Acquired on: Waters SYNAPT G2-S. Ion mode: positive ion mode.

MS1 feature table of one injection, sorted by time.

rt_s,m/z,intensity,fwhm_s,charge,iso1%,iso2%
18,279.092,1.1e3,30,-,-,-
22,273.889,4.9e2,14,-,-,-
42,164.930,6.9e2,20,-,-,-
45,143.082,2.2e3,12,-,-,-
45,244.079,2.2e3,16,-,-,-
45,332.096,1.7e3,16,-,-,-
45,176.067,1.7e3,16,-,-,-
45,114.092,1.2e3,16,-,-,-
45,164.921,1.1e3,24,-,-,-
45,196.963,6.4e2,25,-,-,-
50,126.056,3.6e3,12,-,-,-
50,143.034,3.5e3,16,-,-,-
50,108.045,3.5e3,12,-,-,-
50,112.051,3.2e3,12,-,-,-
50,191.038,3.0e3,40,-,-,-
50,187.108,2.9e3,17,-,-,-
50,189.124,2.9e3,17,-,-,-
50,126.067,2.8e3,12,-,-,-
50,146.118,2.8e3,20,-,-,-
50,158.093,2.8e3,16,-,-,-
50,186.076,2.6e3,12,-,-,-
50,169.061,2.6e3,24,-,-,-
50,170.081,2.5e3,12,-,-,-
50,172.097,2.5e3,12,-,-,-
50,124.076,2.5e3,20,-,-,-
50,156.102,2.5e3,12,-,-,-
50,110.060,2.5e3,24,-,-,-
50,173.092,2.5e3,16,-,-,-
50,152.070,2.2e3,25,-,-,-
50,147.077,2.1e3,17,-,-,-
50,159.076,2.0e3,20,-,-,-
50,203.053,1.6e3,24,-,-,-
50,176.128,1.5e3,16,-,-,-
50,188.091,1.5e3,17,-,-,-
50,241.032,1.4e3,29,-,-,-
50,123.056,1.4e3,20,-,-,-
50,197.091,1.3e3,25,-,-,-
50,302.135,1.1e3,16,-,-,-
54,187.058,3.4e3,20,-,-,-
54,233.113,3.0e3,17,-,-,-
54,162.022,2.6e3,12,-,-,-
57,129.018,2.0e3,15,-,-,-
57,111.008,1.8e3,16,-,-,-
57,218.048,1.5e3,24,-,-,-
57,261.988,1.2e3,28,-,-,-
57,356.947,8.6e2,20,-,-,-
62,222.098,3.3e3,20,-,-,-
62,265.086,2.4e3,25,-,-,-
62,180.052,2.0e3,20,-,-,-
62,262.094,1.7e3,24,-,-,-
62,317.084,1.6e3,20,-,-,-
62,220.063,1.3e3,28,-,-,-
62,219.081,1.1e3,20,-,-,-
62,173.961,7.2e2,36,-,-,-
62,145.966,5.8e2,20,-,-,-
66,226.069,2.6e3,20,-,-,-
66,772.282,1.8e3,24,-,-,-
66,288.051,1.1e3,32,-,-,-
66,298.054,7.9e2,21,-,-,-
70,199.021,3.2e3,21,-,-,-
70,245.063,3.1e3,21,-,-,-
70,173.056,2.6e3,21,-,-,-
70,101.060,2.5e3,16,-,-,-
70,286.055,2.3e3,16,-,-,-
70,227.139,1.7e3,16,-,-,-
70,194.045,1.7e3,16,-,-,-
70,175.108,1.4e3,16,-,-,-
70,170.042,1.3e3,16,-,-,-
70,319.091,1.0e3,23,-,-,-
70,176.036,6.4e2,25,-,-,-
74,242.046,3.7e3,28,-,-,-
74,157.014,2.9e3,21,-,-,-
74,288.119,2.9e3,20,-,-,-
74,442.105,2.5e3,12,-,-,-
74,311.036,2.4e3,13,-,-,-
74,293.055,1.6e3,25,-,-,-
74,124.991,1.5e3,20,-,-,-
74,224.103,1.2e3,33,-,-,-
74,324.101,8.7e2,15,-,-,-
74,247.049,7.9e2,33,-,-,-
74,221.065,7.6e2,21,-,-,-
74,280.090,7.4e2,25,-,-,-
74,289.148,4.7e2,21,-,-,-
79,300.107,3.6e3,12,-,-,-
79,224.054,2.1e3,20,-,-,-
79,558.237,1.5e3,25,-,-,-
79,281.074,1.4e3,15,-,-,-
79,242.064,1.2e3,16,-,-,-
79,596.190,1.0e3,15,-,-,-
79,174.057,8.8e2,23,-,-,-
82,260.058,3.4e3,12,-,-,-
82,196.097,3.3e3,16,-,-,-
82,229.032,2.8e3,23,-,-,-
82,169.134,2.5e3,20,-,-,-
82,136.931,2.4e3,40,-,-,-
82,185.042,2.0e3,12,-,-,-
82,143.002,1.1e3,16,-,-,-
82,284.074,1.1e3,16,-,-,-
82,412.180,1.0e3,16,-,-,-
82,234.044,8.3e2,20,-,-,-
